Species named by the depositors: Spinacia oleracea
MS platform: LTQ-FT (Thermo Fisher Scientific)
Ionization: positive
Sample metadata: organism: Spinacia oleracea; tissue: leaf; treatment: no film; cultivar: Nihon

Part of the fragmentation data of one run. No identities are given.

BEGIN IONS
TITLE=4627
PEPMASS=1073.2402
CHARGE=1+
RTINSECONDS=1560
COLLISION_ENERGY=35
423.203 320
648.239 446
959.468 999
END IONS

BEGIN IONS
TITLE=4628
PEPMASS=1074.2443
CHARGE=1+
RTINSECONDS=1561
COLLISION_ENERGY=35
485.209 198
649.148 411
752.463 185
799.308 129
865.492 243
879.691 255
897.310 999
1016.866 760
1057.496 187
END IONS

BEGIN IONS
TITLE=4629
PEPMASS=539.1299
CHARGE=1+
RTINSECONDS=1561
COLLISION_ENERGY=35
361.175 603
362.145 999
363.104 792
END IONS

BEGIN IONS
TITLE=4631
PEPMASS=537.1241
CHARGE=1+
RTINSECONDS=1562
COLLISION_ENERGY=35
361.118 999
END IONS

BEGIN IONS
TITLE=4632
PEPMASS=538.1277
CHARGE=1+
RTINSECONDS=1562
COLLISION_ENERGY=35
361.091 911
362.059 999
END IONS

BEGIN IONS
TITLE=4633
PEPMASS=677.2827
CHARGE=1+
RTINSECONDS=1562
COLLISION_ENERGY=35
317.178 62
325.126 146
342.232 85
421.211 135
451.875 113
456.480 62
494.075 62
501.341 452
504.148 347
519.850 157
592.533 308
598.406 141
599.184 101
608.377 129
615.006 52
627.180 368
627.816 99
631.417 194
641.411 280
645.028 426
659.110 999
END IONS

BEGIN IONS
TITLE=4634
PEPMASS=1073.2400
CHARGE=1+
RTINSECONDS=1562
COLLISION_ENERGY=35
475.044 700
753.893 251
760.768 577
798.162 787
799.308 704
896.293 707
896.909 849
923.622 401
975.426 999
END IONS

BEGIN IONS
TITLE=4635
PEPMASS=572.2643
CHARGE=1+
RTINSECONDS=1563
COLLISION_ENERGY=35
179.078 74
247.263 81
265.065 149
308.149 54
322.304 31
331.222 60
340.144 147
425.181 57
443.151 999
497.316 38
554.205 181
END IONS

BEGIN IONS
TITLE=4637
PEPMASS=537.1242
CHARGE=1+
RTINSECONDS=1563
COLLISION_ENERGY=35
361.075 999
END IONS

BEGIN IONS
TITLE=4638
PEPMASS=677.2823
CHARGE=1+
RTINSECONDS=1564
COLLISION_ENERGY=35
204.178 82
221.095 61
283.278 73
291.271 89
297.276 45
314.105 141
324.657 134
336.374 145
337.164 33
358.353 89
387.136 41
400.911 41
432.322 33
458.315 130
482.263 169
498.392 57
506.093 69
513.338 81
520.371 208
522.529 189
608.975 115
627.146 293
629.267 109
641.223 274
642.220 77
645.205 293
649.320 220
659.050 999
END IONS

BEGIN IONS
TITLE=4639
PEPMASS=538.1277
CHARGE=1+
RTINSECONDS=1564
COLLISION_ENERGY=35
361.164 732
362.104 999
END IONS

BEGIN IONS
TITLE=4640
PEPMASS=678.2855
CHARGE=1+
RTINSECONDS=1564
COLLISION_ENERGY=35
217.137 195
256.896 58
309.240 207
345.049 171
347.028 115
412.051 147
412.902 172
436.184 131
452.226 139
467.251 99
487.973 239
495.107 115
521.403 325
528.005 231
540.102 296
576.546 59
600.138 293
610.150 277
628.219 366
632.121 478
644.079 140
646.252 810
659.738 539
660.396 999
END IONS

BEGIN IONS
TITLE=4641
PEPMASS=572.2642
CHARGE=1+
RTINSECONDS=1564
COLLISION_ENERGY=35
179.149 82
247.094 90
265.075 143
308.139 57
322.177 32
331.144 50
340.081 124
425.167 53
443.119 999
497.237 40
554.209 166
END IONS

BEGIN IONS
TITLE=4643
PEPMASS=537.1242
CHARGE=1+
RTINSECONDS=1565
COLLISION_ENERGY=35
361.087 999
END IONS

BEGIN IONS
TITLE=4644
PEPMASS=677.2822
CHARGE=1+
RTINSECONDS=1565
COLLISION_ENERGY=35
319.271 62
339.152 65
378.271 50
406.091 53
411.158 96
445.260 37
456.412 151
460.142 155
462.101 56
471.093 130
482.105 52
488.065 118
515.458 62
520.225 200
522.357 95
524.142 46
560.697 65
596.208 95
617.772 112
627.111 493
632.541 38
633.369 71
637.411 268
641.464 83
645.168 740
646.148 54
659.035 999
659.654 66
END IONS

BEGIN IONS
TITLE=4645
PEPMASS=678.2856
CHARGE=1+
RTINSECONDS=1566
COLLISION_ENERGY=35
315.068 115
325.239 60
328.272 55
338.294 55
414.917 73
455.227 115
474.234 89
482.383 38
491.121 56
501.712 77
515.289 102
521.264 302
600.826 259
610.290 119
628.105 200
629.785 106
631.962 64
634.095 119
642.558 474
644.106 318
646.090 250
650.407 158
656.378 43
659.269 186
660.307 999
END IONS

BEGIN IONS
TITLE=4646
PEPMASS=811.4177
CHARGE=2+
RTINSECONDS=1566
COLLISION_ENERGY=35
308.222 47
666.137 308
666.940 41
679.728 329
680.354 527
681.046 121
722.686 187
723.668 55
728.111 73
736.241 426
736.949 999
737.923 43
780.299 30
788.193 154
788.933 75
793.108 109
793.960 42
994.351 64
995.375 45
1065.498 81
1066.445 61
1164.482 209
1165.415 184
1166.359 71
1221.450 88
1222.476 129
1223.483 37
END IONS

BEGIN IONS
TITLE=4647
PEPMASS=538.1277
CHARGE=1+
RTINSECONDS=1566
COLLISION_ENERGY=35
361.156 999
362.102 851
END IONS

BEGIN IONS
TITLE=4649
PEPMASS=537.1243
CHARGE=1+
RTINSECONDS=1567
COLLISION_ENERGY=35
361.085 999
END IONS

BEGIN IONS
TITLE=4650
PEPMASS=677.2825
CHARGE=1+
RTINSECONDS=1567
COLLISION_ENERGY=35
221.257 110
273.135 46
299.092 44
325.303 61
371.124 61
411.330 47
418.712 61
459.494 32
468.434 61
476.200 95
483.020 44
506.261 70
522.244 76
555.040 34
597.325 98
609.416 142
615.316 80
623.488 37
627.091 140
629.326 229
633.531 56
635.062 46
641.370 111
645.282 999
647.494 40
648.186 82
649.140 36
659.176 562
END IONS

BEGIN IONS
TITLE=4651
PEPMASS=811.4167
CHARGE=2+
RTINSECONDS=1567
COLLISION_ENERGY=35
308.226 36
666.036 215
666.905 45
680.060 649
680.865 148
722.656 178
723.516 51
728.133 60
736.599 999
737.472 157
788.105 124
788.907 45
792.815 33
793.703 57
994.292 46
1065.352 105
1066.426 68
1164.426 148
1165.433 151
1166.488 48
1221.388 80
1222.490 81
1223.560 32
END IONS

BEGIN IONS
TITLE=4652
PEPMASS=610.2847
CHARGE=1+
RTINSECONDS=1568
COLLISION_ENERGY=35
195.083 169
236.154 86
365.221 135
366.286 37
368.233 94
397.211 999
398.194 235
436.187 110
448.181 966
449.197 214
577.242 230
578.372 92
END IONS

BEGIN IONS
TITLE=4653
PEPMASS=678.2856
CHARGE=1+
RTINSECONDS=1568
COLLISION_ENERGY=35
265.222 47
317.369 97
378.710 141
438.821 56
455.281 36
463.338 53
475.538 69
483.280 86
488.589 69
497.276 70
501.338 111
516.069 67
528.213 55
562.546 105
580.465 105
592.249 119
603.944 69
610.333 113
624.759 61
628.151 316
630.051 47
632.212 80
645.120 72
646.158 719
654.696 59
660.078 999
661.726 78
666.590 130
END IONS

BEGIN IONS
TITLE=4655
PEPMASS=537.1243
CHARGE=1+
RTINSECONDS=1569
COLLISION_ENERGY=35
361.132 999
END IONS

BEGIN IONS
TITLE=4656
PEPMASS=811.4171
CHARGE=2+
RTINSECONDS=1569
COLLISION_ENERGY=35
308.153 32
666.058 231
666.977 45
679.787 390
680.462 373
722.579 178
723.396 34
727.630 57
728.422 31
736.573 999
737.430 160
787.803 97
788.492 102
793.155 78
794.021 32
994.336 48
1065.336 90
1066.398 53
1164.472 186
1165.479 124
1166.448 52
1221.451 99
1222.478 83
END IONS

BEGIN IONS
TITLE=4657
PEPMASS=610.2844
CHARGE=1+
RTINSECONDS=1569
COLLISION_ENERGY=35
174.133 35
195.115 180
236.216 87
365.226 131
366.293 48
368.167 118
397.234 960
398.240 222
434.309 32
436.086 132
448.200 999
449.208 196
577.217 222
578.217 96
592.215 31
END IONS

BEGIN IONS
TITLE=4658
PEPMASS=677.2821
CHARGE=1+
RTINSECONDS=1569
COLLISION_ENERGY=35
303.172 109
313.273 93
340.867 39
460.264 52
474.340 88
488.054 76
501.339 60
520.252 74
522.114 33
585.117 66
592.459 55
596.852 33
606.988 90
609.401 39
616.770 42
627.198 545
629.092 56
633.549 59
641.122 35
645.193 999
653.590 49
659.303 537
END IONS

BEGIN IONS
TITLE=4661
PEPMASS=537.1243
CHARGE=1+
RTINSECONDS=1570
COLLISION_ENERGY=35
361.097 999
END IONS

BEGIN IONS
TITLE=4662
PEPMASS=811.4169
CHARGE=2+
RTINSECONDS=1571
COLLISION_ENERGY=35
665.711 114
666.468 189
671.330 31
680.035 677
680.914 179
722.318 82
723.031 125
727.674 66
728.471 39
736.575 999
737.425 174
788.030 165
788.995 47
793.176 81
793.853 40
918.512 38
994.334 43
995.400 31
1065.418 86
1066.371 72
1164.411 202
1165.375 165
1166.458 55
1221.512 100
1222.500 89
1223.552 42
END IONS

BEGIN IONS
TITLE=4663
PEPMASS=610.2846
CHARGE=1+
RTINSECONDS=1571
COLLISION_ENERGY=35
195.097 175
224.158 30
236.181 86
365.227 129
366.258 43
368.177 114
397.241 952
398.235 228
436.132 123
448.146 999
449.170 221
577.195 216
578.233 85
592.264 33
END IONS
